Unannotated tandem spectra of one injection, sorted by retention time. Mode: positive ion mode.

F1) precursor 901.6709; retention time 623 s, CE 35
mz <- c(901.6714, 362.3790, 133.0861, 177.1127, 611.9614, 363.2515, 565.7330, 273.2560, 447.9185, 811.2969, 165.0909, 146.0937, 135.9253)
intensity <- c(100, 22, 20, 15, 11, 10, 10, 9, 9, 9, 9, 7, 6)

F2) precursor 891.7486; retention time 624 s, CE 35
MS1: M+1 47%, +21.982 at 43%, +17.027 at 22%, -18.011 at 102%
mz <- c(165.0914, 427.3594, 429.3753, 205.1229, 177.0911, 191.1073, 444.3853)
intensity <- c(100, 37, 29, 4, 3, 3, 3)

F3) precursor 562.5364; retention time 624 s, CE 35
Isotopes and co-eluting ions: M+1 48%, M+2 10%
mz <- c(562.5356, 173.4601)
intensity <- c(100, 2)

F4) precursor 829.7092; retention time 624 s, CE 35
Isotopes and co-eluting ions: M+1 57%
mz <- c(566.4305, 285.1125, 564.4135, 286.1167, 565.4243, 301.1437, 606.4630, 283.1330, 551.4057, 151.0753, 550.3994, 281.1172, 767.6611, 299.1273, 416.3662, 284.1369, 282.1217, 605.4546, 293.1182, 300.1298, 689.7068, 416.0443, 552.4159, 189.0918, 339.1606, 778.1378, 293.2525, 399.3908)
intensity <- c(100, 95, 69, 67, 48, 45, 44, 43, 43, 38, 34, 33, 32, 31, 30, 29, 27, 27, 24, 23, 23, 23, 22, 22, 22, 20, 20, 19)

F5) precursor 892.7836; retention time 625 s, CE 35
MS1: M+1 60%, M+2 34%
mz <- c(829.7090, 165.0914, 285.1129, 565.4271, 430.3777, 427.3590, 428.3618, 563.4111, 429.3744, 166.0948, 605.4579, 283.1335, 551.4116, 299.1288, 269.1178, 281.1182, 151.0755, 301.1442, 205.1227, 550.4027, 191.1076, 339.1612, 874.7526, 297.1136, 415.3582, 533.4004, 593.4632, 267.1017)
intensity <- c(100, 80, 28, 27, 18, 18, 14, 14, 13, 12, 10, 8, 7, 7, 7, 7, 7, 7, 6, 5, 5, 5, 4, 4, 4, 3, 3, 3)

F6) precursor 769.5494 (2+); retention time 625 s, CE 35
mz <- c(173.4608, 133.0860, 177.1122, 221.1391, 769.5482, 353.2187, 761.5450, 677.6208, 341.3427, 1136.7043, 1004.6218, 411.3283, 761.0378, 385.3687, 397.2450, 1345.9635, 1231.8490, 917.5665, 199.1255, 481.2147, 1402.7968, 352.1390, 423.3064, 229.6515, 411.9112, 176.0965, 356.5469, 274.3920)
intensity <- c(100, 73, 36, 26, 25, 13, 11, 11, 10, 9, 9, 9, 9, 8, 7, 7, 7, 7, 7, 7, 6, 6, 6, 6, 6, 6, 6, 5)

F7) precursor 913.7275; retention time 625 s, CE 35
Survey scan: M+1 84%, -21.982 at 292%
mz <- c(467.3508, 913.7298, 469.3668, 614.4860, 615.4997, 616.5002, 457.4466)
intensity <- c(100, 65, 9, 6, 5, 5, 3)

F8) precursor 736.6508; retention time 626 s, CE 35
mz <- c(691.6016, 635.5541, 370.3568, 369.3535, 241.8705, 109.1014, 392.3293, 350.2533, 625.8781, 143.9897, 310.3505, 246.9466, 190.9419, 144.8692, 109.9099, 117.9824, 133.0863, 114.9231, 129.0305, 100.0707)
intensity <- c(100, 97, 96, 68, 67, 64, 64, 59, 59, 58, 57, 50, 48, 46, 46, 44, 44, 43, 40, 32)

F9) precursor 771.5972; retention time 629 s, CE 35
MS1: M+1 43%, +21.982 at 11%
mz <- c(679.5493, 441.2834, 771.5970)
intensity <- c(100, 46, 29)

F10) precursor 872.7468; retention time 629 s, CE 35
mz <- c(165.0910, 872.7426, 431.3802, 642.4368, 663.1441, 354.2100, 618.5233, 687.8639, 302.2234, 130.1021, 121.9458, 95.0857, 101.0851)
intensity <- c(100, 82, 26, 26, 25, 24, 24, 22, 21, 18, 13, 13, 12)

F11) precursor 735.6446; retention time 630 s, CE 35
mz <- c(370.3571, 691.6041, 465.3940, 437.3652, 711.2416, 328.7837, 161.8273, 137.1066, 123.1172, 118.9928, 107.9302, 162.1948, 95.0854, 89.0648)
intensity <- c(100, 93, 87, 76, 53, 53, 44, 44, 43, 42, 39, 38, 36, 26)

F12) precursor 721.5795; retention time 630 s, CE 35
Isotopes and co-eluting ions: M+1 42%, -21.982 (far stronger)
mz <- c(721.5852, 397.2793, 264.2711, 658.6575, 128.8954, 134.8824, 539.7559, 127.9013, 347.2935, 406.4460, 529.9052, 103.9830, 254.2654, 161.7998)
intensity <- c(100, 41, 7, 6, 2, 2, 2, 2, 2, 2, 2, 2, 2, 1)

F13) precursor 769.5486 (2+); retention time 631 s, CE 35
mz <- c(173.4589, 133.0860, 177.1125, 221.1384, 341.3432, 769.5417, 385.3689, 131.0705, 229.6519, 333.7776, 964.7098, 918.7310, 134.0892, 738.9036, 333.7011, 206.4806, 283.1762, 303.2491, 244.4013, 207.6248, 147.9781, 178.4155, 173.9593, 141.6740)
intensity <- c(100, 78, 29, 19, 9, 9, 8, 8, 7, 7, 7, 7, 7, 6, 6, 6, 6, 6, 6, 5, 5, 5, 5, 4)

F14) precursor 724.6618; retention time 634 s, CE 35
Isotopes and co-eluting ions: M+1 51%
mz <- c(369.3561, 89.0602, 133.0867, 165.0923, 95.0860, 522.0497, 119.9819, 285.9829, 120.8811, 92.0546, 277.0630)
intensity <- c(100, 81, 75, 67, 49, 48, 47, 45, 45, 45, 43)

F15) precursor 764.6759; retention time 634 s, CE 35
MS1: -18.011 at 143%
mz <- c(335.3056, 267.7521, 383.9069, 175.1656, 235.8768, 236.2376, 173.9062, 156.8080, 100.0524, 111.9663, 88.9276, 97.9491)
intensity <- c(100, 49, 45, 45, 44, 39, 37, 36, 28, 25, 22, 21)

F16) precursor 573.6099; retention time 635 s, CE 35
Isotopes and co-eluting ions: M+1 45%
mz <- c(573.6093, 89.0597)
intensity <- c(100, 1)

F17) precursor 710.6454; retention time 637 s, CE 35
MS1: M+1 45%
mz <- c(369.3560, 370.3589, 161.1339, 147.1181, 609.4025, 95.0863, 109.1020, 81.0705, 665.4675, 175.1498, 149.1337, 371.3624, 135.1176, 83.0859, 243.2130, 259.2441, 369.3283, 295.2289, 497.2769, 215.1808, 203.1811)
intensity <- c(100, 10, 9, 8, 7, 7, 6, 6, 6, 6, 4, 4, 4, 4, 4, 4, 4, 3, 3, 3, 3)

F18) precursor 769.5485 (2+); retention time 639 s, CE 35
mz <- c(133.0860, 173.4639, 177.1123, 147.3574, 769.5486, 173.4545, 147.3678, 265.1657, 1004.6254, 199.1256, 221.1386, 147.3479, 147.3773, 1248.2502, 890.6872, 470.6176, 337.2921, 341.3408, 147.3378, 918.6359, 350.8374, 321.8500, 874.0967, 345.8180, 156.0598, 249.9417, 202.7731, 241.5816)
intensity <- c(100, 46, 44, 33, 23, 21, 20, 18, 14, 13, 13, 12, 12, 12, 12, 12, 11, 11, 11, 11, 11, 10, 10, 10, 10, 10, 9, 9)

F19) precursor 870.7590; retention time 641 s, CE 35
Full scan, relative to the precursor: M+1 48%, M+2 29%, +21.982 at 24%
mz <- c(326.2697, 239.2374, 280.2642, 165.0910, 340.2860, 95.0854, 356.2275, 632.5284, 109.1010, 299.2410, 308.2590, 317.2509, 215.0825, 477.7093)
intensity <- c(100, 15, 14, 10, 9, 6, 5, 5, 4, 4, 4, 4, 4, 4)

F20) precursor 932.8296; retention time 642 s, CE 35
mz <- c(769.8839, 465.3640, 458.5526, 137.1762)
intensity <- c(100, 95, 93, 59)

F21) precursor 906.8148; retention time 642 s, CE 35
mz <- c(568.2202, 567.2172, 628.2417, 627.2359, 165.0912, 888.7202, 506.3515, 177.1123, 416.8301, 280.2044, 287.2931, 141.1394, 95.0855, 154.8355, 110.0332, 101.0148)
intensity <- c(100, 88, 76, 56, 31, 29, 18, 18, 18, 16, 13, 12, 12, 11, 9, 8)

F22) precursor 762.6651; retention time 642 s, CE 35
mz <- c(762.6553, 133.0858, 231.0656, 491.4112, 575.5055, 290.0741, 586.0602, 390.2904, 293.7070, 238.9308, 188.7961, 149.8814, 159.0414, 171.9470, 135.1168, 140.1411, 116.9032, 121.1014, 111.9722, 89.0597)
intensity <- c(100, 30, 23, 20, 20, 18, 17, 16, 16, 15, 14, 13, 12, 12, 12, 12, 12, 11, 11, 9)

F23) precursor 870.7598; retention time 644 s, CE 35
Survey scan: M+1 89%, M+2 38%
mz <- c(326.2695, 280.2641, 239.2372, 340.2857, 356.2271, 165.0913, 317.2505, 308.2593, 632.5281, 299.2422, 95.0856, 109.1011, 491.5975, 326.2474, 570.8476, 623.5335, 463.8680, 326.2918)
intensity <- c(100, 14, 14, 9, 9, 7, 6, 6, 5, 4, 4, 4, 4, 3, 3, 3, 3, 3)

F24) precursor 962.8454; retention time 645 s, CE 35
mz <- c(534.4889, 962.8529, 516.4789, 165.0911, 357.8483, 779.4691, 617.5167, 213.9905, 669.8060, 183.1917, 198.9409)
intensity <- c(100, 75, 57, 35, 12, 11, 11, 11, 11, 9, 8)

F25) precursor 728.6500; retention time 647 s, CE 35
mz <- c(728.6552, 89.0604, 133.0871, 177.1136, 711.5710, 165.0928, 334.9164, 253.1319, 264.9409, 239.2182, 120.0134)
intensity <- c(100, 99, 65, 31, 28, 20, 20, 20, 19, 17, 16)

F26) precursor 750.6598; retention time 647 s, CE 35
mz <- c(750.6564, 715.6051, 709.3822, 165.0912, 663.5835, 417.8891, 311.1155, 191.8319, 136.9510, 118.9560, 118.9735, 118.9779)
intensity <- c(100, 22, 16, 12, 10, 7, 6, 6, 5, 5, 5, 5)

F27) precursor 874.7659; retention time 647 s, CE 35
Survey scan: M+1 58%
mz <- c(165.0913, 429.3740, 874.7638, 205.1228)
intensity <- c(100, 11, 7, 3)

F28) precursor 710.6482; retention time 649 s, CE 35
mz <- c(665.4660, 609.4042, 497.2773, 383.3351, 496.2747, 692.6976, 89.0602, 553.3400, 384.1485, 383.1456, 133.0868, 631.5527, 507.7042, 292.0319, 291.2649, 155.1301, 510.3897, 114.1236, 95.0863)
intensity <- c(100, 89, 87, 86, 72, 71, 40, 36, 33, 33, 29, 27, 27, 25, 25, 24, 23, 23, 22)

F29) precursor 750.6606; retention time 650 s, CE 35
mz <- c(750.6542, 380.2791, 451.3811, 612.3439, 165.0913, 724.8840, 444.8364, 520.6187, 624.6446, 247.3112, 203.1634, 95.0856, 109.1013, 109.9765, 113.0451)
intensity <- c(100, 20, 19, 16, 15, 15, 14, 13, 12, 12, 12, 9, 9, 8, 8)

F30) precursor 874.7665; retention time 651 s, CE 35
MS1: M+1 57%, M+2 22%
mz <- c(165.0914, 429.3739, 874.7639)
intensity <- c(100, 14, 8)

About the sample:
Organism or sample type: Homo sapiens
Acquired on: Obitrap ID-X Tribrid
Material: tibial bone
Method: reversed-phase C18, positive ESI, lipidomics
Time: 219 days post-mortem
Clinical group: deceased body donor
Decomposition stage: Skeletonised
Data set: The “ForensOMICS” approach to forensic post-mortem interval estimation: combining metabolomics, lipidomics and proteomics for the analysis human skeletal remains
